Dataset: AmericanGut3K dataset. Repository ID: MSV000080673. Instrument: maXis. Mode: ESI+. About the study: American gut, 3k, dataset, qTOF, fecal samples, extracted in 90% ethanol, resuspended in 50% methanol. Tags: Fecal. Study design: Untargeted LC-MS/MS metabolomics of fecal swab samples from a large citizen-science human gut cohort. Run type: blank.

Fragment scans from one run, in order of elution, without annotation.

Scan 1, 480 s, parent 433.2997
119.0895 [0.11]
179.0038 [0.16]
194.9971 [0.29]
197.0114 [0.31]
198.0121 [0.18]
198.9915 [0.19]
210.9966 [0.12]
213.0043 [0.30]
215.0045 [0.12]
229.0052 [0.21]
232.9933 [0.12]
248.0125 [0.15]
431.3730 [0.13]
433.2990 [1.00]

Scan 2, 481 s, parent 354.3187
75.0255 [0.06]
77.0048 [0.10]
99.0618 [0.07]
113.0783 [0.05]
117.0730 [0.06]
131.0858 [0.08]
147.0851 [0.08]
295.2773 [0.06]
313.2918 [0.22]
314.2948 [0.08]
331.3034 [1.00]
332.3045 [0.33]
349.3140 [0.09]
354.3206 [0.52]

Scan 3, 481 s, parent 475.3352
124.9809 [0.13]
127.0831 [0.10]
137.0049 [0.09]
153.0045 [0.22]
164.9845 [0.10]
200.9872 [0.10]
231.0145 [0.10]
247.0114 [0.12]
309.1570 [0.10]
391.2961 [0.12]
472.3758 [0.09]
473.3057 [0.11]
473.3595 [0.16]
475.3373 [1.00]

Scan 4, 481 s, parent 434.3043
179.0007 [0.84]
182.9966 [0.48]
194.9893 [0.57]
197.0100 [0.39]
198.9931 [0.42]
210.9889 [0.60]
213.0081 [1.00]
214.9878 [0.51]
216.9833 [0.34]
229.0028 [0.65]
267.0873 [0.54]
268.0904 [0.42]
281.1103 [0.33]
434.3017 [0.82]

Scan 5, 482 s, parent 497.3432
144.9832 [0.04]
171.0122 [0.09]
411.2772 [0.04]
422.4207 [0.04]
449.0130 [0.04]
472.8022 [0.04]
475.4065 [0.07]
476.3941 [0.08]
494.5688 [1.00]
495.2448 [0.04]
495.3614 [0.04]
495.5133 [0.04]
495.5701 [0.63]
497.3473 [0.59]

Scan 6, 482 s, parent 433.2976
137.0059 [0.11]
171.0122 [0.09]
179.0024 [0.10]
194.9967 [0.24]
196.9788 [0.12]
197.0176 [0.19]
198.9929 [0.17]
213.0100 [0.26]
214.9874 [0.09]
229.0019 [0.26]
267.0879 [0.15]
312.2927 [0.14]
431.3082 [0.14]
433.3004 [1.00]

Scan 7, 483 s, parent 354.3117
75.0256 [0.04]
77.0061 [0.05]
79.0213 [0.03]
95.0165 [0.06]
111.1171 [0.03]
117.0710 [0.05]
131.0881 [0.04]
147.0838 [0.07]
313.2926 [0.26]
314.2957 [0.05]
331.3040 [1.00]
332.3048 [0.17]
333.3034 [0.05]
349.3144 [0.08]

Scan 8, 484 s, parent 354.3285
75.0258 [0.09]
77.0060 [0.06]
95.0147 [0.10]
113.0276 [0.04]
117.0720 [0.11]
131.0898 [0.12]
147.0836 [0.05]
295.2766 [0.05]
313.2900 [0.30]
314.2943 [0.07]
331.3035 [1.00]
332.3083 [0.23]
333.3034 [0.08]
349.3102 [0.12]

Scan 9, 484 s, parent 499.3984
87.0429 [0.18]
91.0560 [0.13]
155.0165 [0.08]
171.0104 [0.11]
173.1248 [0.11]
178.9132 [0.09]
244.2985 [0.09]
254.9821 [0.08]
380.7904 [0.12]
475.4013 [0.16]
496.5729 [0.14]
497.2394 [0.13]
497.3544 [0.20]
499.3933 [1.00]

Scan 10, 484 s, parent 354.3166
75.0265 [0.10]
77.0051 [0.07]
95.0154 [0.06]
99.0631 [0.07]
117.0742 [0.06]
131.0893 [0.09]
147.0824 [0.09]
295.2791 [0.05]
313.2918 [0.25]
331.3025 [1.00]
332.3062 [0.23]
333.3052 [0.05]
349.3117 [0.08]
354.3187 [0.65]

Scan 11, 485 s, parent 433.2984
98.9828 [0.12]
179.0022 [0.17]
194.9957 [0.22]
196.9918 [0.15]
197.0138 [0.17]
198.9897 [0.19]
210.9913 [0.14]
213.0058 [0.44]
214.9890 [0.18]
228.9969 [0.14]
231.0013 [0.10]
267.0909 [0.12]
431.3794 [0.11]
433.3033 [1.00]

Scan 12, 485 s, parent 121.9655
100.9496 [0.10]
105.0701 [0.05]
121.9649 [1.00]

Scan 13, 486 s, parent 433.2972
164.9834 [0.20]
179.0021 [0.19]
180.9798 [0.17]
180.9962 [0.14]
194.9939 [0.26]
197.0141 [0.15]
198.9913 [0.10]
213.0065 [0.42]
229.0023 [0.61]
267.0874 [0.11]
281.1130 [0.15]
430.3701 [0.14]
431.3737 [0.12]
433.2979 [1.00]

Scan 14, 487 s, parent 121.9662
121.9661 [1.00]

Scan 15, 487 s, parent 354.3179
75.0263 [0.19]
77.0044 [0.18]
95.0164 [0.09]
99.0621 [0.11]
113.0790 [0.09]
117.0728 [0.16]
131.0909 [0.25]
147.0801 [0.09]
313.2914 [0.24]
314.2951 [0.15]
331.3029 [1.00]
332.3071 [0.24]
349.3111 [0.11]
354.3195 [0.59]

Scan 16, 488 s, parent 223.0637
125.0675 [0.12]
142.9314 [0.13]
159.9523 [0.13]
172.0136 [0.15]
177.9591 [0.23]
178.1196 [0.22]
182.1912 [0.10]
198.9747 [0.29]
200.9295 [0.11]
201.9692 [0.11]
207.0338 [0.22]
209.0155 [0.32]
210.0182 [0.28]
223.0609 [1.00]

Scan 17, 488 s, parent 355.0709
75.0266 [0.11]
77.0063 [0.10]
93.0365 [0.05]
95.0145 [0.08]
113.0749 [0.05]
117.0712 [0.08]
131.0891 [0.06]
135.0822 [0.04]
147.0849 [0.09]
313.2914 [0.25]
331.3022 [1.00]
332.3034 [0.23]
333.3075 [0.05]
349.3111 [0.05]

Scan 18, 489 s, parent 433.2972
98.9866 [0.11]
180.0000 [0.13]
182.9962 [0.11]
194.9955 [0.11]
197.0114 [0.28]
198.9904 [0.23]
210.9901 [0.13]
213.0046 [0.25]
215.9898 [0.10]
229.0042 [0.30]
247.0120 [0.15]
281.1021 [0.16]
430.3636 [0.16]
433.2968 [1.00]

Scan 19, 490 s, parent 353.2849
75.0258 [0.03]
77.0048 [0.05]
79.0241 [0.03]
95.0171 [0.05]
97.1014 [0.05]
117.0690 [0.05]
131.0905 [0.05]
313.2936 [0.19]
314.2963 [0.04]
331.2652 [0.05]
331.3033 [1.00]
332.3012 [0.15]
349.3117 [0.06]
353.2829 [0.09]

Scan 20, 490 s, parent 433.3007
98.9832 [0.11]
164.9853 [0.10]
179.0009 [0.12]
180.9818 [0.07]
197.0119 [0.15]
198.0094 [0.07]
198.9910 [0.15]
213.0056 [0.12]
214.9856 [0.10]
229.0016 [0.19]
267.0852 [0.07]
311.2904 [0.08]
431.3163 [0.06]
433.2971 [1.00]

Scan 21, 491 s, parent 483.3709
87.0423 [0.38]
115.0737 [0.18]
135.8829 [0.18]
228.2337 [0.14]
279.1866 [0.19]
411.3084 [0.12]
414.1583 [0.13]
445.3618 [0.15]
467.3284 [0.13]
480.2439 [0.15]
480.4973 [0.14]
480.5575 [1.00]
481.3441 [0.30]
481.5566 [0.69]

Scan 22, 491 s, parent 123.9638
83.0614 [0.47]
123.9629 [1.00]

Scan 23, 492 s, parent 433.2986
164.9854 [0.13]
179.0047 [0.19]
180.9813 [0.20]
194.9948 [0.30]
197.0111 [0.45]
198.9908 [0.17]
210.9918 [0.17]
211.9913 [0.16]
213.0022 [0.38]
229.0009 [0.29]
281.1058 [0.13]
311.2968 [0.15]
431.3540 [0.18]
433.2958 [1.00]

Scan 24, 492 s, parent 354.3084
75.0262 [0.16]
77.0055 [0.25]
95.0162 [0.15]
99.0611 [0.10]
111.1157 [0.07]
113.0771 [0.08]
117.0711 [0.06]
131.0887 [0.13]
313.2917 [0.24]
314.2917 [0.08]
331.3031 [1.00]
332.3082 [0.16]
333.3060 [0.07]
349.3128 [0.09]

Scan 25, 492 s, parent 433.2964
164.9859 [0.07]
179.0015 [0.13]
180.9812 [0.08]
194.9964 [0.08]
196.9768 [0.08]
197.0119 [0.14]
198.9900 [0.11]
210.9924 [0.07]
213.0068 [0.15]
214.9821 [0.08]
229.0020 [0.16]
247.0087 [0.07]
431.3656 [0.09]
433.2992 [1.00]

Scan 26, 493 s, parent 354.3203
75.0255 [0.16]
77.0056 [0.32]
99.0652 [0.10]
117.0718 [0.10]
127.0867 [0.06]
131.0876 [0.28]
147.0862 [0.09]
313.2950 [0.31]
314.2941 [0.18]
331.3003 [1.00]
332.3030 [0.27]
333.3079 [0.13]
338.3330 [0.08]
354.3181 [0.62]

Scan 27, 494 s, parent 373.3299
75.0512 [0.47]
117.0718 [1.00]
118.0888 [0.48]
131.0867 [0.50]
133.1035 [0.40]
227.0492 [0.53]
266.9963 [0.58]
268.9919 [0.55]
283.0325 [0.55]
344.0863 [0.43]
355.0663 [0.73]
357.0629 [0.82]
371.1722 [0.72]
371.2836 [0.87]

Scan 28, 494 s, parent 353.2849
75.0275 [0.10]
77.0055 [0.17]
99.0624 [0.09]
117.0711 [0.06]
121.0674 [0.04]
131.0865 [0.07]
132.0917 [0.04]
147.0835 [0.17]
149.1037 [0.04]
313.2901 [0.32]
314.2923 [0.09]
331.3028 [1.00]
332.3036 [0.17]
349.3123 [0.12]

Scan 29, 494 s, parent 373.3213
113.0797 [0.08]
125.0612 [0.05]
130.1377 [0.07]
225.0491 [0.04]
266.9986 [0.04]
267.2543 [0.06]
281.2633 [0.04]
285.0071 [0.06]
355.3247 [0.08]
356.0648 [0.06]
356.3263 [0.07]
357.0880 [0.04]
371.3528 [0.08]
373.3242 [1.00]

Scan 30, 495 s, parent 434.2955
164.9842 [0.82]
179.0005 [0.94]
180.9765 [0.33]
194.9976 [0.57]
196.9739 [0.33]
197.0127 [0.92]
198.0120 [0.38]
198.9910 [0.49]
210.9905 [0.65]
213.0080 [0.77]
231.0174 [0.28]
247.0080 [0.33]
267.0872 [0.29]
434.2971 [1.00]

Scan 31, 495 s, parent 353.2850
75.0265 [0.12]
77.0055 [0.18]
93.0356 [0.06]
95.0168 [0.10]
99.0627 [0.13]
113.0768 [0.06]
117.0734 [0.15]
131.0904 [0.21]
149.0963 [0.05]
295.2843 [0.07]
313.2916 [0.25]
331.3020 [1.00]
332.3050 [0.24]
349.3128 [0.11]

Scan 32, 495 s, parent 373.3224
75.0273 [0.03]
129.0547 [0.07]
131.0922 [0.05]
149.1021 [0.03]
153.0007 [0.03]
210.9854 [0.03]
299.0652 [0.03]
312.7921 [0.05]
342.1374 [0.03]
354.3158 [0.05]
355.0688 [0.06]
355.3195 [0.04]
356.0685 [0.05]
373.3243 [1.00]

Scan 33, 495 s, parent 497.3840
121.0086 [0.04]
137.0082 [0.06]
152.9934 [0.04]
171.0168 [0.05]
173.1269 [0.04]
189.1298 [0.03]
215.1621 [0.03]
265.2005 [0.03]
475.3990 [0.04]
494.4231 [0.07]
494.5685 [1.00]
495.3647 [0.06]
495.5719 [0.61]
497.3788 [0.21]

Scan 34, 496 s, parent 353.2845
75.0257 [0.07]
77.0056 [0.17]
95.0145 [0.07]
99.0624 [0.12]
111.1161 [0.05]
117.0733 [0.07]
131.0883 [0.13]
147.0826 [0.06]
313.2912 [0.28]
314.2924 [0.06]
331.3021 [1.00]
332.3075 [0.21]
349.3105 [0.08]
353.2809 [0.18]

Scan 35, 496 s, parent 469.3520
121.0117 [0.15]
138.0038 [0.09]
172.0183 [0.07]
174.9503 [0.07]
239.1104 [0.29]
275.1771 [0.07]
411.3340 [0.08]
448.2455 [0.08]
466.3309 [0.08]
466.4148 [0.11]
466.5317 [1.00]
467.2291 [0.08]
467.5391 [0.81]
469.3498 [0.77]

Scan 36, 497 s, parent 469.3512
97.0662 [0.04]
135.0279 [0.05]
141.1637 [0.04]
153.1118 [0.04]
195.9410 [0.04]
239.1185 [0.05]
361.1991 [0.04]
386.3232 [0.04]
466.5372 [1.00]
467.2001 [0.04]
467.2379 [0.04]
467.5365 [0.45]
467.8412 [0.05]
469.3474 [0.43]

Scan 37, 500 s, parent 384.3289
109.0650 [0.09]
113.0661 [0.10]
115.0945 [0.11]
117.0737 [0.11]
121.9671 [0.09]
129.0513 [0.10]
143.0144 [0.09]
210.9008 [0.09]
321.3173 [0.09]
323.1433 [0.09]
325.7706 [0.09]
338.3438 [0.25]
382.3275 [0.24]
384.3277 [1.00]

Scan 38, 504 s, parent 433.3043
98.9837 [0.13]
164.9875 [0.11]
180.9813 [0.12]
182.9751 [0.10]
196.9739 [0.10]
197.0156 [0.14]
198.9928 [0.21]
210.9887 [0.11]
213.0077 [0.21]
214.9873 [0.14]
229.0019 [0.19]
230.0006 [0.11]
267.0918 [0.08]
433.2979 [1.00]

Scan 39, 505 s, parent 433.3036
98.9834 [0.12]
164.9857 [0.12]
178.9984 [0.26]
180.9813 [0.22]
194.9955 [0.18]
196.9774 [0.15]
197.0133 [0.28]
198.9909 [0.15]
210.9925 [0.15]
213.0073 [0.33]
214.9848 [0.24]
229.0020 [0.31]
281.1107 [0.12]
433.2973 [1.00]

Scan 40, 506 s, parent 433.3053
98.9848 [0.42]
164.9868 [0.38]
179.0014 [0.68]
180.0019 [0.26]
194.9952 [0.44]
196.9769 [0.24]
197.0123 [1.00]
198.9915 [0.37]
210.9931 [0.25]
213.0067 [0.68]
214.9850 [0.58]
228.9989 [0.69]
230.0011 [0.35]
281.0979 [0.25]

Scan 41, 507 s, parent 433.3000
98.9842 [0.17]
164.9846 [0.09]
179.0002 [0.12]
194.9967 [0.36]
197.0111 [0.49]
198.0119 [0.14]
198.9900 [0.23]
210.9911 [0.12]
213.0059 [0.41]
214.0073 [0.12]
214.9858 [0.19]
229.0024 [0.39]
281.0995 [0.09]
433.2977 [1.00]

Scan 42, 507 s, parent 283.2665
81.0714 [0.56]
83.0835 [1.00]
89.0584 [0.67]
141.1282 [0.47]
155.1061 [0.60]
163.0972 [0.51]
184.2072 [0.45]
213.1302 [0.44]
240.2681 [0.51]
242.2490 [0.49]
259.8728 [0.44]
265.1749 [0.58]
271.2070 [0.45]
281.2548 [0.76]

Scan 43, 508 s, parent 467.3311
123.1152 [0.09]
126.9637 [0.13]
147.1255 [0.10]
163.1474 [0.11]
233.2167 [0.09]
280.2222 [0.12]
391.3317 [0.12]
393.8008 [0.09]
444.4948 [0.10]
451.3506 [0.10]
452.2926 [0.10]
460.9171 [0.11]
464.3526 [0.11]
467.3357 [1.00]

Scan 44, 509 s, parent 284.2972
83.0857 [0.07]
84.0817 [0.05]
121.1006 [0.06]
130.0920 [0.06]
142.0724 [0.05]
165.1265 [0.05]
172.1081 [0.04]
177.1586 [0.05]
197.1276 [0.05]
200.1270 [0.06]
239.1791 [0.04]
241.1533 [0.04]
265.1996 [0.06]
284.2956 [1.00]

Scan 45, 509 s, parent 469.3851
118.9885 [0.04]
217.0443 [0.05]
239.1125 [0.05]
268.2622 [0.04]
337.9530 [0.04]
411.0897 [0.04]
453.3516 [0.05]
466.3613 [0.05]
466.5367 [1.00]
467.2899 [0.04]
467.3370 [0.45]
467.4519 [0.07]
467.5371 [0.89]
469.3905 [0.79]

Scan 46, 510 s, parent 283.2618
81.0635 [0.46]
87.0416 [0.50]
95.0837 [0.46]
107.0849 [0.48]
113.0581 [0.63]
123.1174 [1.00]
133.0834 [0.52]
150.1336 [0.76]
170.0732 [0.57]
210.1877 [0.46]
241.8657 [0.50]
242.2851 [0.70]
255.1099 [0.41]
259.8943 [0.46]

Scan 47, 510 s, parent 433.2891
98.9827 [0.90]
164.9792 [0.26]
179.0003 [0.97]
180.9756 [0.23]
194.9935 [0.48]
195.9967 [0.19]
196.9782 [0.27]
197.0103 [0.71]
198.9894 [0.29]
213.0053 [0.60]
215.0042 [0.31]
229.0025 [1.00]
267.0938 [0.38]
431.3542 [0.30]

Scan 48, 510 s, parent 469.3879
97.0997 [0.03]
121.0125 [0.05]
137.0065 [0.08]
152.9994 [0.03]
171.0154 [0.04]
173.0397 [0.03]
177.1602 [0.03]
394.8172 [0.04]
466.5354 [1.00]
466.7995 [0.04]
467.3297 [0.25]
467.4675 [0.04]
467.5400 [0.48]
469.3879 [0.83]

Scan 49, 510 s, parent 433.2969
98.9842 [0.13]
164.9836 [0.09]
179.0027 [0.13]
180.9806 [0.09]
194.9971 [0.23]
197.0105 [0.21]
198.9926 [0.23]
213.0047 [0.24]
214.0070 [0.07]
214.9855 [0.08]
229.0022 [0.13]
267.0924 [0.11]
281.1057 [0.13]
433.2993 [1.00]

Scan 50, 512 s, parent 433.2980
98.9836 [0.11]
179.0016 [0.13]
180.9811 [0.17]
194.9944 [0.24]
197.0124 [0.27]
198.9913 [0.16]
199.9885 [0.12]
210.9917 [0.15]
213.0057 [0.31]
214.9865 [0.16]
229.0023 [0.24]
247.0102 [0.12]
267.0877 [0.15]
433.2976 [1.00]

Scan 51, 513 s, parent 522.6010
101.0589 [0.06]
115.0763 [0.03]
121.0151 [0.03]
141.1632 [0.03]
190.9040 [0.03]
235.1817 [0.03]
280.2636 [0.02]
385.1844 [0.03]
507.4231 [0.03]
508.4071 [0.02]
519.4326 [0.03]
520.3404 [0.03]
520.5753 [0.11]
522.5966 [1.00]

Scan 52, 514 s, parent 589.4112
87.0450 [0.13]
115.0742 [0.15]
115.1126 [0.22]
116.1148 [0.18]
117.0921 [0.28]
175.1301 [0.29]
208.1491 [0.13]
245.9370 [0.16]
310.3124 [0.23]
558.0234 [0.18]
559.0215 [0.14]
586.0524 [1.00]
587.0450 [0.19]
589.4166 [0.75]

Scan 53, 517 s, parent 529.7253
77.0048 [0.12]
81.0656 [0.11]
99.0820 [0.17]
108.0845 [0.10]
117.0882 [0.62]
133.0922 [0.12]
137.1054 [0.17]
146.1133 [0.12]
171.0150 [0.11]
173.1153 [0.11]
175.1334 [1.00]
233.1764 [0.39]
313.2826 [0.12]
527.4383 [0.18]

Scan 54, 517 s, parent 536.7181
117.0894 [0.75]
119.0966 [0.13]
137.1071 [0.21]
137.1297 [0.13]
175.1335 [0.52]
176.1312 [0.14]
186.1266 [0.57]
214.8406 [0.13]
233.1756 [0.30]
281.2952 [0.27]
282.2787 [1.00]
283.2853 [0.16]
291.2188 [0.12]
299.3099 [0.20]

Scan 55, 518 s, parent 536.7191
81.0309 [0.37]
87.0427 [0.33]
99.0817 [0.19]
117.0899 [1.00]
137.1072 [0.17]
175.1298 [0.32]
186.1258 [0.16]
215.1409 [0.17]
233.1777 [0.22]
244.1636 [0.27]
281.3010 [0.23]
282.2792 [0.71]
283.2807 [0.24]
371.0978 [0.17]

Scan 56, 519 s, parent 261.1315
147.0637 [0.07]
198.0600 [0.05]
258.8811 [0.05]
261.1314 [1.00]

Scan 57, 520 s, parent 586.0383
85.1024 [0.07]
224.1894 [0.07]
233.1765 [0.16]
265.9500 [0.07]
288.2621 [0.07]
289.9445 [0.09]
305.9620 [0.08]
413.9746 [0.07]
475.9927 [0.19]
496.0016 [0.11]
551.4750 [0.07]
558.0189 [0.94]
559.0212 [0.18]
586.0439 [1.00]

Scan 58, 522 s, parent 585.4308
115.0741 [0.11]
152.1496 [0.15]
246.9155 [0.12]
269.9421 [0.11]
283.2704 [0.07]
331.9669 [0.12]
385.3769 [0.07]
475.9973 [0.08]
493.3106 [0.09]
503.9947 [0.08]
558.0196 [0.65]
559.0160 [0.11]
583.3884 [0.19]
585.4348 [1.00]

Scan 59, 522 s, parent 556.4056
113.1329 [0.78]
215.2041 [0.47]
229.2160 [0.41]
243.2378 [0.46]
282.2821 [0.44]
349.2610 [0.65]
385.7386 [0.51]
509.3986 [0.56]
535.5255 [0.42]
543.4397 [0.71]
553.8785 [0.51]
554.3694 [1.00]
554.4149 [0.81]
554.8694 [0.42]

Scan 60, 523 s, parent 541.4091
81.0304 [0.30]
117.0911 [0.47]
186.1318 [0.14]
256.2712 [0.15]
273.1927 [0.19]
281.2961 [0.15]
282.2750 [0.18]
283.2816 [0.24]
284.2891 [0.16]
299.3098 [0.21]
305.2603 [0.14]
331.2214 [0.15]
538.5334 [0.33]
541.4076 [1.00]
